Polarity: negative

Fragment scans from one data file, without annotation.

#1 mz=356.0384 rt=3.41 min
271.0614 999

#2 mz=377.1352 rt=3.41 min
377.1351 999

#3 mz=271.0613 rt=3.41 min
271.0613 999

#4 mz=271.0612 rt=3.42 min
271.1653 565
271.1276 431
271.0605 999
271.0244 210

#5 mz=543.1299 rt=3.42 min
543.1299 999

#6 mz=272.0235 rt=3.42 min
272.0239 537
192.0667 999
136.0405 524

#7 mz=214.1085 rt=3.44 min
154.0875 999

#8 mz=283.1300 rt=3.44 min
283.1300 999

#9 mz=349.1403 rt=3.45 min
349.1404 999

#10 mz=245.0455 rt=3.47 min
245.0455 999

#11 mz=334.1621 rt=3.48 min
202.0788 80
61.9885 999

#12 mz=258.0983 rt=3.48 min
258.0984 680
214.1086 999

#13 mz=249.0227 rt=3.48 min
249.0227 999

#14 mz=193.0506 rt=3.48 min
193.0507 999

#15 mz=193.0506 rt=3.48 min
193.0506 999

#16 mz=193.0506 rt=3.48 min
193.0506 999
178.0271 146

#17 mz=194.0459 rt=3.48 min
194.0459 999
193.0506 920

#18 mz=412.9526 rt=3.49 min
412.9521 610
286.0482 243
126.9051 999

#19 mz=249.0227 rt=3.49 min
249.0227 999
139.0401 87

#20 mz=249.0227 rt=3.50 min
249.0228 999

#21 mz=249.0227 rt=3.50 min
249.0225 999

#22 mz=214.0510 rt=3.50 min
214.0511 999
202.0788 19

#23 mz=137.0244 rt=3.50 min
137.0244 999

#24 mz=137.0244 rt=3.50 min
137.0244 999
93.0346 598

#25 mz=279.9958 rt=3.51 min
279.9959 999
262.0436 47
248.0147 53
202.0788 41
171.9834 34

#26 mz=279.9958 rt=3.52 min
279.9958 999

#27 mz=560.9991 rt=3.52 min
560.9992 999
481.0421 117

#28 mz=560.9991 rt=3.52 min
560.9996 999

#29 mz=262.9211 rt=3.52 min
262.9211 999

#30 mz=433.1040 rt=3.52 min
433.1040 42
431.0983 999

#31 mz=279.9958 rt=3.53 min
279.9960 999
251.0021 36
202.0788 42
171.9836 41
72.0091 26

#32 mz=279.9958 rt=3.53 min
279.9961 999
262.0440 76
248.0151 44
202.0788 55
171.9837 39

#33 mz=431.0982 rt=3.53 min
431.0985 999
387.1084 386

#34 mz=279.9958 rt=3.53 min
279.9959 999
262.0439 95
251.0020 175
248.0146 114
202.0788 87
171.9836 271
108.0218 200
79.9574 191
72.9931 83

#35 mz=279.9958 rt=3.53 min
279.9959 999
263.1290 27
251.0018 34
219.1390 26
202.0788 47
171.9834 39
108.0217 23
79.9575 26

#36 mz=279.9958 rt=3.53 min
279.9957 999
262.0437 222
251.0016 35
218.0540 69
206.0540 33
202.0788 73
174.0641 71
171.9835 40
72.9931 87

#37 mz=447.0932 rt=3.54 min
447.0932 999

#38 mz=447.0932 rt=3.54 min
447.0940 999

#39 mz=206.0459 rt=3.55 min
206.0459 999

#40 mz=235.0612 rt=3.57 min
235.0612 999

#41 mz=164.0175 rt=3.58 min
164.0175 999
161.0215 95

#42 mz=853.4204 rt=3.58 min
853.4203 999

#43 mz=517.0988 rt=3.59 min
517.0987 999

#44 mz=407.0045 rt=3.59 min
407.0094 999
202.0788 23

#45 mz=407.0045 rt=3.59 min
407.0091 999
203.0830 7
202.0788 53

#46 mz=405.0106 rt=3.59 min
405.0107 999

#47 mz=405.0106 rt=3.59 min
405.0110 999
202.0788 46

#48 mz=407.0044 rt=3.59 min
407.0093 999
202.0788 34

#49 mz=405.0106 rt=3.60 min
405.0111 999

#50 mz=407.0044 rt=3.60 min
407.0090 999
202.0788 58

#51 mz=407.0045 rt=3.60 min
407.0092 999
202.0788 17
